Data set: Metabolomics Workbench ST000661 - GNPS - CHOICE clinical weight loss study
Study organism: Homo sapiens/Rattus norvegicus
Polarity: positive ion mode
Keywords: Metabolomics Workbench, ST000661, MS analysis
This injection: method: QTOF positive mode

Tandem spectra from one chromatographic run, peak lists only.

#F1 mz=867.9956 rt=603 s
<peaks>
262.2564: 30
523.4481: 33
551.4979: 42
578.5226: 51
579.5329: 71
580.5275: 55
597.4932: 56
853.7077: 33
853.7292: 100
853.7596: 31
</peaks>

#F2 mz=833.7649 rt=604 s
<peaks>
521.4561: 61
536.4760: 72
538.4925: 44
547.4727: 65
549.4882: 94
560.4738: 53
562.4894: 67
574.4918: 66
575.5016: 100
576.5067: 99
</peaks>

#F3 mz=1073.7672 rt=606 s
<peaks>
116.9686: 6
152.9895: 2
195.0357: 100
879.9976: 2
901.7043: 5
975.7333: 3
975.7447: 4
1070.2670: 2
1070.2832: 3
1073.7654: 70
</peaks>

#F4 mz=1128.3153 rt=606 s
<peaks>
195.0376: 2
221.0790: 2
281.0551: 3
295.0998: 3
355.0683: 9
400.9826: 2
429.0861: 17
1073.9366: 5
1110.1035: 2
1128.3146: 100
</peaks>

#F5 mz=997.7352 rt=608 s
<peaks>
195.0357: 100
549.4824: 18
649.5178: 34
650.5206: 59
651.5387: 31
652.5355: 60
698.5214: 15
980.7640: 11
980.8087: 10
997.7320: 44
</peaks>

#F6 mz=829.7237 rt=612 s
<peaks>
261.2205: 4
313.2750: 3
499.4530: 3
549.4932: 3
551.5035: 14
573.4843: 23
575.5062: 4
601.5228: 3
811.7140: 14
829.7225: 100
</peaks>

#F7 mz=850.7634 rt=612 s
<peaks>
551.4978: 11
552.4968: 13
553.5093: 9
554.5086: 6
575.4905: 8
576.5015: 20
577.5027: 18
578.5142: 12
579.5259: 10
850.7671: 100
</peaks>

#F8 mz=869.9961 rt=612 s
<peaks>
264.2682: 76
265.2737: 100
266.2729: 47
564.5185: 34
571.4707: 35
587.5854: 35
587.6090: 70
588.5959: 53
589.5893: 39
613.5011: 80
</peaks>

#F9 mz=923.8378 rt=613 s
<peaks>
575.5013: 60
576.5055: 96
601.5168: 58
602.5209: 100
604.5346: 24
623.5002: 24
624.5049: 46
626.5200: 45
650.5197: 32
906.7591: 74
</peaks>

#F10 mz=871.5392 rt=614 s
<peaks>
195.0383: 19
264.2668: 18
573.4872: 71
575.5038: 100
577.5164: 50
599.5039: 68
601.5246: 38
609.4713: 7
855.7529: 43
866.7255: 49
</peaks>

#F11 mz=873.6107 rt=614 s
<peaks>
573.4870: 30
574.4915: 48
575.5030: 67
576.5060: 100
577.5179: 29
578.5215: 44
599.5031: 51
600.5065: 84
602.5214: 31
856.7457: 53
</peaks>

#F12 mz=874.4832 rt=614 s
<peaks>
574.4920: 53
575.5006: 60
576.5058: 100
577.5138: 39
578.5215: 52
599.5034: 38
600.5074: 94
601.5154: 31
602.5219: 32
856.7477: 46
</peaks>

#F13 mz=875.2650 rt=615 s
<peaks>
574.4893: 34
575.4975: 66
576.5074: 77
577.5110: 100
578.5224: 34
579.5244: 38
600.5056: 65
601.5092: 90
603.5225: 27
857.7513: 61
</peaks>

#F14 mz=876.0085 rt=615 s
<peaks>
575.4966: 57
576.5029: 89
577.5114: 94
578.5162: 100
579.5246: 44
580.5280: 34
600.5045: 31
601.5099: 81
602.5158: 90
858.7545: 79
</peaks>

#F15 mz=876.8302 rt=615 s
<peaks>
575.4968: 34
576.5022: 68
577.5078: 97
578.5163: 100
579.5203: 74
580.5260: 36
601.5110: 51
602.5129: 78
603.5225: 68
859.7559: 59
</peaks>

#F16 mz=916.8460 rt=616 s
<peaks>
262.2534: 9
264.2711: 5
575.5033: 48
601.5169: 9
603.5349: 20
605.5536: 18
612.6076: 9
898.8568: 23
899.7760: 7
916.8384: 100
</peaks>

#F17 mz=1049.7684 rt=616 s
<peaks>
116.9675: 7
168.9853: 2
195.0354: 100
575.4902: 2
891.7318: 2
891.7512: 1
903.7307: 1
906.7504: 2
1046.4340: 2
1049.7629: 64
</peaks>

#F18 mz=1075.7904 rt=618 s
<peaks>
195.0355: 76
339.2873: 11
601.5182: 23
603.5341: 100
625.5026: 10
647.4991: 18
649.5198: 45
881.7435: 10
998.7827: 11
1075.7888: 33
</peaks>

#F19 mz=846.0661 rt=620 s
<peaks>
221.0518: 55
264.2681: 48
265.2730: 65
548.4688: 64
549.4944: 70
550.5040: 93
551.4941: 52
575.5009: 71
575.5463: 48
827.7064: 100
</peaks>

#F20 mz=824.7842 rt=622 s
<peaks>
523.4716: 15
524.4766: 52
525.4810: 39
549.4879: 20
550.4922: 79
551.4902: 100
552.5043: 36
553.5062: 38
578.5235: 37
579.5231: 30
</peaks>

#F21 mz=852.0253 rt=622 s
<peaks>
550.4898: 21
551.4946: 45
552.5002: 52
553.5090: 42
554.5113: 28
576.5046: 44
577.5082: 100
578.5123: 91
579.5234: 30
580.5259: 27
</peaks>

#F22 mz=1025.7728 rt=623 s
<peaks>
116.9693: 10
152.9925: 4
168.9827: 4
195.0355: 100
575.4927: 4
591.5364: 5
601.5154: 4
603.5274: 7
879.7422: 15
1025.7747: 68
</peaks>

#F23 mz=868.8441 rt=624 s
<peaks>
236.2378: 3
262.2551: 4
264.2702: 12
586.5908: 8
601.5229: 3
612.6130: 3
614.6254: 4
857.7455: 6
866.1194: 2
868.8470: 100
</peaks>

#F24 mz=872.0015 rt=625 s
<peaks>
264.2632: 47
573.4786: 36
574.4856: 97
575.4907: 48
588.5889: 37
597.4876: 92
600.4963: 37
601.5182: 25
614.6133: 100
868.7767: 59
</peaks>

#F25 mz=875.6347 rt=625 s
<peaks>
575.5026: 76
576.5062: 97
577.5176: 69
578.5212: 84
601.5181: 71
602.5223: 100
603.5319: 12
604.5369: 14
857.7567: 5
858.7606: 18
</peaks>

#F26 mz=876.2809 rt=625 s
<peaks>
263.2366: 3
575.5027: 50
576.5067: 97
577.5179: 44
578.5215: 86
601.5183: 45
602.5221: 100
603.5336: 7
604.5365: 13
858.7620: 16
</peaks>

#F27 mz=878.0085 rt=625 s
<peaks>
576.5057: 49
577.5104: 89
578.5157: 100
579.5243: 71
580.5287: 56
602.5212: 44
603.5249: 84
604.5291: 77
605.5387: 13
860.7687: 25
</peaks>

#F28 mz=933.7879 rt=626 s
<peaks>
265.2523: 10
339.2891: 9
575.5009: 11
577.5142: 17
599.4992: 20
601.5161: 56
603.5305: 51
627.5330: 20
883.7698: 15
933.7810: 100
</peaks>

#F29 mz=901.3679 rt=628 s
<peaks>
575.5025: 3
577.5181: 14
599.5021: 17
601.5179: 100
602.5203: 3
603.5335: 69
605.5482: 3
627.5333: 16
865.7634: 3
883.7734: 19
</peaks>

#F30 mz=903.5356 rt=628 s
<peaks>
578.5189: 13
600.5069: 12
601.5164: 40
602.5207: 66
603.5253: 100
604.5336: 64
605.5391: 58
628.5355: 11
629.5406: 18
885.7816: 32
</peaks>

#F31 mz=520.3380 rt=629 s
<peaks>
125.0029: 2
184.0733: 100
337.2713: 9
503.2956: 11
520.3352: 77
</peaks>

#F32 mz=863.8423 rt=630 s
<peaks>
563.5018: 52
564.5053: 100
566.5208: 27
575.5016: 17
576.5056: 32
577.5177: 23
578.5201: 44
589.5178: 33
590.5211: 73
604.5363: 34
</peaks>

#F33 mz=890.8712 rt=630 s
<peaks>
589.5170: 32
590.5219: 81
591.5261: 100
592.5372: 45
593.5396: 49
602.5220: 43
603.5264: 60
604.5364: 25
605.5397: 30
873.7791: 20
</peaks>

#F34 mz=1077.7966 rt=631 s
<peaks>
134.9747: 5
195.0372: 56
631.5611: 17
655.5728: 6
677.5367: 27
855.7402: 40
883.7590: 100
883.7791: 27
931.7868: 7
1077.7955: 88
</peaks>

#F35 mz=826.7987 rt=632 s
<peaks>
239.2389: 3
523.4694: 2
524.4771: 3
525.4745: 4
551.5013: 33
552.5064: 80
553.5074: 100
580.5299: 2
581.5463: 5
</peaks>

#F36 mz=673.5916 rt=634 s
<peaks>
81.0709: 2
175.1539: 2
203.1733: 2
357.2824: 3
369.3437: 10
369.3592: 3
385.3160: 11
465.3638: 7
637.5651: 4
673.5896: 100
</peaks>

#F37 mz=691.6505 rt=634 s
<peaks>
135.1179: 2
147.1168: 4
161.1329: 3
162.1353: 2
215.1791: 2
233.2254: 2
243.2121: 2
369.3519: 72
370.3551: 100
674.5866: 2
</peaks>

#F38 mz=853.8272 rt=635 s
<peaks>
315.2821: 3
551.5026: 9
552.5036: 36
553.5081: 62
554.5121: 36
577.5153: 8
578.5217: 49
579.5255: 100
580.5278: 70
836.7743: 3
</peaks>

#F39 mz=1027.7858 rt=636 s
<peaks>
116.9700: 3
168.9869: 4
195.0362: 58
195.0513: 15
603.5237: 13
957.7628: 39
957.8106: 23
997.7702: 3
1027.7859: 100
</peaks>

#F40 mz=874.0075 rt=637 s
<peaks>
573.4955: 35
574.4881: 41
575.5024: 64
576.5106: 100
591.5272: 38
600.5092: 49
601.5164: 25
602.5192: 38
603.5443: 31
856.7423: 54
</peaks>

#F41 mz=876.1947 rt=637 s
<peaks>
575.5038: 20
576.5086: 11
577.5194: 100
578.5209: 6
579.5335: 9
601.5217: 6
602.5185: 12
603.5353: 74
605.5525: 5
859.7724: 8
</peaks>

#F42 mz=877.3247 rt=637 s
<peaks>
265.2525: 2
339.2891: 1
575.5025: 8
577.5183: 100
578.5210: 2
579.5331: 8
603.5341: 64
604.5403: 1
605.5477: 2
859.7715: 3
</peaks>

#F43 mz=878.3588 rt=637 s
<peaks>
575.5024: 5
576.5084: 8
577.5176: 55
578.5219: 100
579.5309: 7
580.5355: 6
603.5330: 33
604.5374: 69
605.5443: 3
860.7760: 4
</peaks>

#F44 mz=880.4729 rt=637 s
<peaks>
577.5165: 42
578.5147: 77
579.5220: 100
580.5334: 91
581.5347: 10
603.5233: 9
604.5360: 46
605.5378: 63
606.5410: 39
878.8011: 18
</peaks>

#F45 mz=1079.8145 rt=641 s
<peaks>
116.9713: 5
195.0363: 74
1079.8195: 100
</peaks>

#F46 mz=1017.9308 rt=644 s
<peaks>
265.2540: 3
369.3513: 32
577.5147: 15
589.5264: 9
591.5331: 56
603.5316: 37
605.5479: 6
617.5474: 18
649.5980: 4
1017.9337: 100
</peaks>

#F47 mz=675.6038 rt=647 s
<peaks>
123.1202: 1
184.0744: 9
305.2546: 4
369.3549: 16
387.3334: 11
453.3642: 7
467.3839: 2
675.6072: 100
</peaks>

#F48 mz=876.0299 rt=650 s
<peaks>
575.5010: 48
576.5057: 100
577.5166: 38
578.5212: 77
601.5175: 36
602.5228: 91
603.5374: 10
604.5386: 19
857.7141: 6
858.7653: 16
</peaks>

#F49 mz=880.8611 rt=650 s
<peaks>
551.5012: 6
577.5176: 16
578.5225: 53
579.5289: 100
580.5375: 54
581.5405: 55
605.5503: 16
606.5515: 58
607.5583: 92
608.5718: 2
</peaks>

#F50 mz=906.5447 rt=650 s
<peaks>
577.5172: 5
578.5192: 7
603.5345: 28
604.5383: 79
605.5483: 65
606.5531: 100
607.5573: 33
608.5681: 6
632.5765: 11
888.8094: 7
</peaks>

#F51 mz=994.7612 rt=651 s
<peaks>
601.5193: 21
603.5329: 58
605.5539: 19
629.5510: 33
631.5636: 100
633.5801: 36
657.5764: 12
909.7841: 52
936.8048: 16
994.7663: 64
</peaks>

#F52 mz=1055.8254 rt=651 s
<peaks>
168.9930: 1
195.0366: 16
601.5464: 3
909.7879: 10
930.8628: 4
935.7348: 3
935.7996: 1
995.6471: 2
995.8219: 2
1055.8286: 100
</peaks>

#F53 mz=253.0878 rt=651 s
<peaks>
59.0640: 40
59.0844: 1
88.9392: 3
114.9526: 3
116.9691: 70
134.9787: 6
152.9898: 3
195.0367: 100
253.0870: 9
</peaks>

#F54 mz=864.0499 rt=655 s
<peaks>
563.5392: 36
564.5405: 78
566.5481: 5
577.5181: 12
578.5219: 16
589.5530: 39
590.5546: 100
603.5346: 4
604.5385: 4
846.7961: 24
</peaks>

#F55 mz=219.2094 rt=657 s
<peaks>
91.0536: 41
98.9759: 60
98.9829: 19
107.0883: 60
111.1140: 20
121.1056: 73
159.0333: 24
163.1532: 36
201.0403: 13
219.2134: 100
</peaks>

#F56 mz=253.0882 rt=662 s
<peaks>
59.0648: 45
88.9382: 3
114.9534: 3
116.9690: 79
134.9793: 6
152.9887: 3
195.0364: 100
253.0901: 9
</peaks>

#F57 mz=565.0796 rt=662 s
<peaks>
116.9706: 4
195.0357: 29
268.9496: 4
295.0018: 1
310.9995: 5
329.0084: 13
353.0466: 3
371.0543: 100
565.0787: 12
</peaks>

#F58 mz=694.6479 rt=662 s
<peaks>
123.1198: 3
155.0113: 2
203.1823: 1
253.2500: 1
327.2832: 2
369.3509: 11
407.2447: 2
407.2653: 1
579.5315: 100
694.6431: 2
</peaks>

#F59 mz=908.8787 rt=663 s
<peaks>
577.5195: 6
578.5178: 12
579.5275: 24
605.5490: 18
606.5532: 62
607.5570: 100
608.5651: 47
609.5701: 41
634.5824: 17
635.5900: 28
</peaks>

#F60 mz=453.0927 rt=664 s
<peaks>
217.0146: 35
259.0648: 100
259.0925: 4
453.0941: 13
</peaks>

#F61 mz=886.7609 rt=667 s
<peaks>
165.0914: 16
179.1082: 1
429.3728: 13
456.3840: 1
458.3976: 4
826.5247: 1
868.7037: 1
869.7664: 1
886.7646: 100
</peaks>

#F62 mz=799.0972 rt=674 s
<peaks>
217.0178: 57
393.0343: 3
411.0463: 100
587.0552: 7
605.0757: 30
781.0989: 2
799.1007: 15
</peaks>

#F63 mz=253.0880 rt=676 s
<peaks>
59.0646: 45
88.9382: 3
114.9531: 4
116.9686: 85
134.9787: 8
152.9894: 3
193.0047: 1
195.0359: 100
253.0902: 10
</peaks>

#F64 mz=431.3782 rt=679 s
<peaks>
116.9690: 25
134.9790: 4
152.9896: 2
165.0916: 1
195.0359: 79
237.0833: 100
431.3794: 10
</peaks>

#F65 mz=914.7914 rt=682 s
<peaks>
165.0912: 14
429.3716: 9
485.4177: 1
486.4296: 23
720.5591: 1
914.7949: 100
</peaks>

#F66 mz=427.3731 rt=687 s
<peaks>
121.0955: 8
157.1259: 9
185.1151: 32
217.0146: 36
217.0371: 14
232.9908: 100
233.0784: 37
233.1527: 15
262.9756: 12
315.2525: 4
</peaks>

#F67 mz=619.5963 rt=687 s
<peaks>
57.0789: 1
567.4680: 1
619.6028: 100
</peaks>

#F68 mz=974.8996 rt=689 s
<peaks>
575.5009: 12
577.5165: 9
603.5298: 7
673.6130: 10
675.6203: 7
677.6588: 12
694.5635: 8
701.6390: 19
949.8420: 9
974.9006: 100
</peaks>

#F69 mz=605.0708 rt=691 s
<peaks>
217.0180: 100
397.0310: 1
409.7405: 2
411.0466: 85
587.0507: 4
605.0753: 11
</peaks>

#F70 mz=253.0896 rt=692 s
<peaks>
59.0647: 44
88.9373: 2
114.9530: 3
116.9688: 90
134.9788: 6
152.9896: 4
195.0369: 100
253.0898: 10
</peaks>

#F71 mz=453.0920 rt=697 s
<peaks>
217.0175: 33
258.2585: 2
259.0649: 100
350.8753: 1
392.9543: 1
453.0934: 25
</peaks>

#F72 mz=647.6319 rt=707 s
<peaks>
71.0880: 1
259.0631: 1
453.1006: 1
453.3372: 2
647.6337: 100
</peaks>

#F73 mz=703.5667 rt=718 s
<peaks>
184.0732: 5
247.1283: 2
335.2190: 5
563.4388: 4
614.4656: 2
615.4751: 17
632.4722: 4
685.5512: 10
686.5510: 2
703.5628: 100
</peaks>

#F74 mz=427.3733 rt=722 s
<peaks>
139.1153: 10
146.8732: 8
185.1171: 41
217.0178: 100
232.9918: 56
233.0125: 23
233.0773: 24
315.2535: 8
324.9024: 12
344.9865: 10
</peaks>

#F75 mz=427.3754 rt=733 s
<peaks>
185.1166: 41
195.0363: 18
217.0184: 98
232.9903: 100
233.0183: 12
233.0739: 37
233.1365: 14
315.2585: 12
344.9851: 9
367.0781: 8
</peaks>

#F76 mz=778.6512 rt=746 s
<peaks>
221.0479: 23
237.0434: 5
461.2941: 6
473.3298: 33
491.3385: 5
595.4702: 5
725.6111: 11
743.6218: 100
761.6300: 12
778.6567: 82
</peaks>

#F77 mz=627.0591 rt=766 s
<peaks>
217.0173: 17
238.9997: 100
348.8739: 2
393.0354: 37
433.0274: 70
450.9773: 6
540.8851: 1
584.9509: 1
609.0447: 45
627.0534: 20
</peaks>

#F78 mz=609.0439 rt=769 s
<peaks>
217.0177: 13
306.9270: 1
350.9898: 3
393.0363: 100
548.9481: 3
609.0468: 15
</peaks>

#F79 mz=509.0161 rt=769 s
<peaks>
128.9539: 4
272.9755: 13
364.9049: 10
388.9200: 3
390.9492: 2
448.9924: 100
450.9875: 1
467.0010: 2
509.0183: 18
</peaks>

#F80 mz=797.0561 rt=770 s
<peaks>
217.0184: 1
324.9078: 2
340.9018: 2
411.0453: 2
427.0100: 10
500.9295: 2
516.9167: 2
560.9840: 2
603.0290: 100
797.0555: 57
</peaks>

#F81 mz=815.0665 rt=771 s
<peaks>
324.9081: 5
340.9028: 2
427.0114: 56
445.0221: 5
500.9189: 1
518.9307: 2
603.0292: 96
621.0391: 100
797.0569: 66
815.0675: 41
</peaks>

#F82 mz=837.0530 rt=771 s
<peaks>
393.0359: 8
427.0072: 2
448.9948: 57
450.9785: 4
624.9756: 4
626.9974: 4
643.0225: 38
792.7607: 3
819.0390: 100
837.0527: 18
</peaks>

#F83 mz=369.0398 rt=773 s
<peaks>
116.9687: 37
128.9666: 15
156.9992: 14
182.8428: 8
193.0195: 29
195.0364: 51
284.9474: 6
308.9762: 17
326.9906: 39
369.0400: 100
</peaks>

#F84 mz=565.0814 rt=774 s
<peaks>
116.9690: 3
195.0360: 27
268.9496: 3
295.0015: 1
310.9968: 6
329.0074: 15
353.0432: 3
371.0545: 100
565.0831: 9
</peaks>

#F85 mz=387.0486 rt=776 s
<peaks>
116.9682: 31
134.9796: 4
152.9868: 1
193.0197: 26
193.0572: 6
195.0363: 100
369.0370: 39
387.0494: 6
</peaks>

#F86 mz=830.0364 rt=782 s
<peaks>
339.8831: 2
441.9864: 26
460.0013: 1
515.9025: 3
531.8917: 1
575.9579: 2
618.0041: 100
636.0141: 11
812.0320: 45
830.0395: 4
</peaks>

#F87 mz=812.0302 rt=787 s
<peaks>
355.8805: 1
441.9857: 12
515.9062: 5
531.9058: 1
575.9603: 3
618.0053: 100
812.0305: 29
</peaks>

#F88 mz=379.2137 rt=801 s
<peaks>
101.0596: 11
149.0243: 100
195.0356: 13
214.9540: 19
261.1556: 3
379.2138: 29
</peaks>

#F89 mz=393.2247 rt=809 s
<peaks>
115.0779: 1
116.9684: 11
149.0235: 100
167.0363: 7
195.0345: 24
393.2286: 8
</peaks>

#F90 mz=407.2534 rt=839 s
<peaks>
116.9682: 4
149.0253: 13
155.0075: 3
195.0355: 56
214.9523: 11
388.9701: 21
407.2555: 100
</peaks>
